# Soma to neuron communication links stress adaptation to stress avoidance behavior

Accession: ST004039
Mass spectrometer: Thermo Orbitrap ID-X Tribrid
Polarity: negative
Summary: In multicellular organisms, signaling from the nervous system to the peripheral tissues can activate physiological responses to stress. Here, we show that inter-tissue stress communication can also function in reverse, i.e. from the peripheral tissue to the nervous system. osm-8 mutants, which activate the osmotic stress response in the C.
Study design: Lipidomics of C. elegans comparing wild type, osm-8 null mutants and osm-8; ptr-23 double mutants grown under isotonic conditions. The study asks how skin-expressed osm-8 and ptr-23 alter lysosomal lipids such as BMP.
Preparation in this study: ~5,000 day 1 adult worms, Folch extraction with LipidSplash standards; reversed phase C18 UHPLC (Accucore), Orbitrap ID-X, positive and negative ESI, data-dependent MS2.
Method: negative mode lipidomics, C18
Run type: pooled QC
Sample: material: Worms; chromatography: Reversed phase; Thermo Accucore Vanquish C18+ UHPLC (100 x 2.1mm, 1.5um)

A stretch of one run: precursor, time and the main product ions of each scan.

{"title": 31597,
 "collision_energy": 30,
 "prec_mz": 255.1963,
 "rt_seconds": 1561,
 "ms2": [[255.3035, 1], [255.2329, 100], [255.1622, 1]]}

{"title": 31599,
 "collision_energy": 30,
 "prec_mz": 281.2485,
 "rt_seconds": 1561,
 "ms2": [[281.2487, 100], [116.9724, 7]]}

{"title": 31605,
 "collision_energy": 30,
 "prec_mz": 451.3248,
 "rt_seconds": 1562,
 "ms2": [[376.7103, 12], [342.7565, 11], [278.7542, 13], [259.7798, 11], [186.8104, 11], [167.1978, 12], [151.0408, 11], [146.9667, 27], [123.1585, 13], [121.0292, 100], [61.9885, 15]]}

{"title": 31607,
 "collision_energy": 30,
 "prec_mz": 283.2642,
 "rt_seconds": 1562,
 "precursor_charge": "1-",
 "ms2": [[283.3465, 1], [283.2643, 100]]}

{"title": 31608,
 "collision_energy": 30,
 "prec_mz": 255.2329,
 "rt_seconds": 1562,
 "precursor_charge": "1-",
 "ms2": [[255.2328, 100], [153.8793, 1], [139.0024, 1]]}

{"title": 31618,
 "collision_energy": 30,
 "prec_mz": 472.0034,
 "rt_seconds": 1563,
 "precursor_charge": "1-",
 "ms2": [[143.9912, 100], [61.9883, 39], [54.8978, 14]]}

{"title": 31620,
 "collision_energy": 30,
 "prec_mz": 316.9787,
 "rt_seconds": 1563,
 "ms2": [[234.9756, 66], [228.1195, 33], [151.7903, 42], [98.2716, 33], [83.1339, 31], [59.0139, 100]]}

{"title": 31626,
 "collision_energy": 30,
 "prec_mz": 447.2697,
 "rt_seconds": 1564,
 "ms2": [[365.2693, 42], [283.2659, 100], [141.0173, 59], [119.9473, 50], [118.9696, 48], [59.0141, 38]]}

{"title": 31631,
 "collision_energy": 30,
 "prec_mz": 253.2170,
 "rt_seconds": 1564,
 "ms2": [[253.2171, 100], [68.1200, 14]]}

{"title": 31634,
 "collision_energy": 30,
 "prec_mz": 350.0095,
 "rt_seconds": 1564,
 "ms2": [[306.2721, 23], [295.1879, 26], [121.0295, 100], [59.0138, 74]]}

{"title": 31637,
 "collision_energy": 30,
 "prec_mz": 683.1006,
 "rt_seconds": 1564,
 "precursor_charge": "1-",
 "ms2": [[343.4969, 100], [156.4589, 99], [85.9106, 93]]}

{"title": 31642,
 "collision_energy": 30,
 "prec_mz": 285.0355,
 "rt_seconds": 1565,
 "ms2": [[203.0323, 25], [141.0161, 6], [121.0293, 100], [82.9675, 5], [59.0137, 21]]}

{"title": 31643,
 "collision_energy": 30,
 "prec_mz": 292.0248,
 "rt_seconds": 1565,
 "ms2": [[248.2025, 68], [154.0469, 23], [61.9884, 63], [59.0139, 100]]}

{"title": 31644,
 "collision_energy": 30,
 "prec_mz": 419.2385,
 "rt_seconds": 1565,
 "ms2": [[337.2371, 67], [294.9688, 42], [255.2334, 70], [141.0174, 100], [71.0305, 38], [59.0138, 42]]}

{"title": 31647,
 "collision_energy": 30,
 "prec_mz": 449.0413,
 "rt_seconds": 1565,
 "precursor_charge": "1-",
 "ms2": [[366.2707, 21], [203.0320, 100], [141.0168, 40], [121.0297, 61], [75.8785, 14]]}

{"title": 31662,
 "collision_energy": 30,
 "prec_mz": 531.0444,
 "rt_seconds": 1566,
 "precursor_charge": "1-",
 "ms2": [[203.0333, 100], [141.0174, 67], [131.8759, 20], [121.0294, 38]]}

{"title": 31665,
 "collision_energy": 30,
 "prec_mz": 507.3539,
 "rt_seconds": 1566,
 "ms2": [[325.6385, 47], [303.7131, 43], [164.3814, 39], [97.5327, 44], [69.0591, 43], [66.7133, 46], [59.0138, 100]]}

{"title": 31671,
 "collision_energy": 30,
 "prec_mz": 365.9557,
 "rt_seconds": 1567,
 "ms2": [[307.9713, 7], [284.2662, 26], [283.2642, 100], [188.9153, 5], [185.1824, 6], [119.9472, 25], [59.0138, 9]]}

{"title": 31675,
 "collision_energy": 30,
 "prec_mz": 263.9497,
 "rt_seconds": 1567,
 "ms2": [[213.5744, 90], [141.7000, 98], [130.7385, 100], [115.8267, 88], [109.5414, 90], [95.7437, 82], [89.5655, 83], [82.1249, 97], [54.0304, 83]]}

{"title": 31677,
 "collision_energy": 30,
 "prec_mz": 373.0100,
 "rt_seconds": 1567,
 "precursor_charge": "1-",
 "ms2": [[308.8731, 28], [192.7893, 27], [141.0173, 68], [127.0015, 80], [61.9884, 100]]}

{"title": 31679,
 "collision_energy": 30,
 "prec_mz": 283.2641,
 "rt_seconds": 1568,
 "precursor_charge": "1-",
 "ms2": [[283.2642, 100], [118.9693, 1]]}

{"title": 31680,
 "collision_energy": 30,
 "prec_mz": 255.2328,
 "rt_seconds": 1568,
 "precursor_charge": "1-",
 "ms2": [[255.2328, 100], [237.8686, 1]]}

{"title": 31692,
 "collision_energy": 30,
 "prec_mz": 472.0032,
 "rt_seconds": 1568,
 "ms2": [[155.1130, 12], [143.9910, 100], [79.9514, 11], [61.9882, 24]]}

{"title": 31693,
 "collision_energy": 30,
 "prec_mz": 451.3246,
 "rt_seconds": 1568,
 "ms2": [[255.7516, 13], [206.0072, 19], [146.9659, 28], [143.9912, 20], [121.0295, 100]]}

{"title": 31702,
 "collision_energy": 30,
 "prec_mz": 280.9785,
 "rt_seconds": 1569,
 "ms2": [[116.9725, 100]]}

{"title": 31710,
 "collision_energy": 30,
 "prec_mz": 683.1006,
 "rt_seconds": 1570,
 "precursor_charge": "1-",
 "ms2": [[287.7039, 82], [174.8559, 83], [153.1056, 100]]}

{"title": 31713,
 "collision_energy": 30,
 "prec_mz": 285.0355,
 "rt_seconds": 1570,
 "ms2": [[203.0325, 31], [141.0161, 8], [125.9035, 4], [121.0294, 100], [59.0139, 13]]}

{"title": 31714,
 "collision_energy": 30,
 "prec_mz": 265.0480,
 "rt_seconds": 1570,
 "ms2": [[139.3419, 11], [133.2466, 11], [121.0294, 100], [110.2055, 12], [83.8161, 14], [66.5742, 12], [52.7007, 13]]}

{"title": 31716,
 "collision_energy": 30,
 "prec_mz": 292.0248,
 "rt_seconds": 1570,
 "ms2": [[248.2030, 34], [222.8408, 22], [193.1823, 18], [193.1584, 32], [61.9883, 47], [59.0138, 100]]}

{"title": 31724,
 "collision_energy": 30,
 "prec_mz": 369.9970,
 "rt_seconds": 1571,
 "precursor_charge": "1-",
 "ms2": [[309.7573, 23], [227.9737, 20], [213.0616, 19], [206.0060, 28], [141.0168, 39], [61.9882, 50], [59.0137, 100]]}

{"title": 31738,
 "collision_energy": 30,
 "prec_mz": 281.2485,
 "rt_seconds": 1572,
 "ms2": [[281.2486, 100], [116.9724, 8]]}

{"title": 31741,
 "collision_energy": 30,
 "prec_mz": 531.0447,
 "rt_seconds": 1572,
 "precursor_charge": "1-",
 "ms2": [[490.7232, 25], [203.0334, 100], [141.0173, 34], [121.0300, 44]]}

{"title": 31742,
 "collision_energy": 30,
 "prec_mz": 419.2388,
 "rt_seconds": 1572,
 "ms2": [[337.2348, 69], [271.7448, 55], [255.2348, 95], [141.0170, 100]]}

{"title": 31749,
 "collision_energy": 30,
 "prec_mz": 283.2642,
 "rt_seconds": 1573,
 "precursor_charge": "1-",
 "ms2": [[283.3462, 1], [283.3301, 1], [283.2642, 100]]}

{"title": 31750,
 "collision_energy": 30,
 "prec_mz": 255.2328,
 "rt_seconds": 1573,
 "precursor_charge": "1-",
 "ms2": [[255.2328, 100], [173.0457, 1]]}

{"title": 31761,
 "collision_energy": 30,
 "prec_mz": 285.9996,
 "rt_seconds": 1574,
 "ms2": [[225.9814, 17], [150.0962, 13], [121.0292, 15], [59.0137, 100]]}

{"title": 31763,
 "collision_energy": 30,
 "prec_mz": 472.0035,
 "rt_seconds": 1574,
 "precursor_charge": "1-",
 "ms2": [[346.1172, 13], [165.6349, 15], [143.9915, 100], [85.5463, 14], [61.9884, 48]]}

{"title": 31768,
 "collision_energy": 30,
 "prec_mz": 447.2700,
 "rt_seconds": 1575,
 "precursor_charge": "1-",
 "ms2": [[365.2651, 59], [340.7230, 22], [327.0254, 24], [283.2640, 100], [170.0420, 22], [141.0168, 33], [119.9468, 46], [118.9700, 33]]}

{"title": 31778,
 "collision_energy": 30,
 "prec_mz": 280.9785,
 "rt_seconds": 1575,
 "ms2": [[116.9727, 100], [83.9172, 19]]}

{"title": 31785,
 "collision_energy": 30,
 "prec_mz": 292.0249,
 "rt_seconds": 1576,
 "ms2": [[248.2011, 58], [223.7544, 24], [61.9883, 30], [59.0139, 100]]}

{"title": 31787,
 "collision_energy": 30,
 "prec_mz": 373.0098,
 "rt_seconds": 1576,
 "ms2": [[141.0171, 76], [127.0014, 91], [81.9982, 30], [79.1085, 26], [61.9883, 100], [59.0139, 66]]}

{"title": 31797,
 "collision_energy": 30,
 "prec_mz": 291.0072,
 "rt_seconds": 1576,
 "ms2": [[184.9548, 13], [141.0166, 20], [127.0015, 57], [70.9553, 14], [61.9882, 100], [59.0139, 53], [54.9093, 14]]}

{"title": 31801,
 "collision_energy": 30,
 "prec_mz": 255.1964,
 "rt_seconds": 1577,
 "ms2": [[173.0449, 100]]}

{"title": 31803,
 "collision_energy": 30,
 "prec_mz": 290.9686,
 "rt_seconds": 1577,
 "ms2": [[141.0171, 30], [127.0012, 48], [104.0441, 11], [61.9883, 100], [59.0140, 35]]}

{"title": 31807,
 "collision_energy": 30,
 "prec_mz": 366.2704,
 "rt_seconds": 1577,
 "ms2": [[335.2408, 13], [284.2675, 34], [203.0318, 62], [121.0292, 100], [119.9472, 26], [84.9497, 15]]}

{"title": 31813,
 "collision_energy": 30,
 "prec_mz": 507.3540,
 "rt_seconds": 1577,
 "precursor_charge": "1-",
 "ms2": [[487.1679, 44], [469.8424, 46], [158.9755, 50], [59.0140, 100]]}

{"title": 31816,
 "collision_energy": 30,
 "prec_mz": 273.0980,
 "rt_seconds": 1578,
 "ms2": [[273.0995, 100], [213.0764, 77], [163.8085, 70], [59.0139, 93], [54.9699, 82]]}

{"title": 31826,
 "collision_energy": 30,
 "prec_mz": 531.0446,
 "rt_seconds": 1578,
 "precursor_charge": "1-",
 "ms2": [[451.8427, 16], [422.3907, 19], [203.0325, 100], [193.1007, 16], [158.9757, 23], [141.0169, 43], [121.0294, 37], [70.1043, 17]]}

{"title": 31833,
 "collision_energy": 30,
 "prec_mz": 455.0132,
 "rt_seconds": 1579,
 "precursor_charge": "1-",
 "ms2": [[312.1414, 17], [283.2567, 20], [141.0171, 100], [127.0014, 85], [116.1550, 16]]}

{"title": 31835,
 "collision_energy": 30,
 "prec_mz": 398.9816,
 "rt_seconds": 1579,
 "ms2": [[234.9758, 100], [143.5764, 20], [141.0167, 35], [70.5679, 21], [63.7235, 20], [59.0139, 60], [55.6657, 20]]}

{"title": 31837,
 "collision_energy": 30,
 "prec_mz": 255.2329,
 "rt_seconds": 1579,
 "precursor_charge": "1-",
 "ms2": [[255.2328, 100], [173.0455, 3]]}

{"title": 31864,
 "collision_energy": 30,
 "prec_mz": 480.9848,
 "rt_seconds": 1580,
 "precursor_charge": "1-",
 "ms2": [[423.1877, 7], [235.9740, 100], [141.0166, 47], [59.0139, 21], [56.0233, 6]]}

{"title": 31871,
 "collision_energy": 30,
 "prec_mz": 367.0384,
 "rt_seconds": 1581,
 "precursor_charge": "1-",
 "ms2": [[203.0333, 30], [141.0173, 10], [121.0292, 100], [98.0822, 9]]}

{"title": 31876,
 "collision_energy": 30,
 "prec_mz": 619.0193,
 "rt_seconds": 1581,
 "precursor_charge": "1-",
 "ms2": [[209.0047, 15], [158.9756, 15], [141.0167, 100], [127.0013, 58], [100.9340, 26]]}

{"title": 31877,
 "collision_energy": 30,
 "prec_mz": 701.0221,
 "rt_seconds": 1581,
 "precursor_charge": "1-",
 "ms2": [[697.6804, 11], [540.3738, 12], [461.4280, 12], [305.0218, 12], [244.8435, 12], [223.0202, 22], [209.0038, 15], [158.9756, 16], [141.0167, 100], [127.0015, 40], [119.1612, 13]]}

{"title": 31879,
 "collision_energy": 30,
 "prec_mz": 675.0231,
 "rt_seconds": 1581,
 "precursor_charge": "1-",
 "ms2": [[673.0015, 7], [347.0098, 52], [265.0083, 86], [223.0210, 20], [183.0052, 55], [158.9757, 11], [141.0170, 100], [135.1712, 7], [100.9339, 25], [75.1086, 7]]}

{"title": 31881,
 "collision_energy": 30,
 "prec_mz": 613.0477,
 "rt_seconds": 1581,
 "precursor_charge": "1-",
 "ms2": [[433.8058, 21], [203.0319, 100], [158.9760, 36], [141.0168, 57], [121.0294, 22], [100.9333, 21], [99.0082, 22], [88.1093, 18]]}

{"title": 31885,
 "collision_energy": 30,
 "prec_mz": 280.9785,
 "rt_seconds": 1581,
 "ms2": [[269.8156, 42], [199.0974, 43], [199.0610, 35], [141.0161, 43], [116.9722, 100], [59.0907, 35]]}

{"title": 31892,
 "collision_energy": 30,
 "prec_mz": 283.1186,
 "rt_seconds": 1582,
 "ms2": [[201.0260, 100], [200.9452, 41], [138.1335, 21], [90.0976, 22]]}

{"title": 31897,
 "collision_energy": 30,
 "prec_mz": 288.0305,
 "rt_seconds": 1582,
 "ms2": [[228.9804, 5], [227.9731, 17], [203.9730, 15], [59.0139, 100]]}
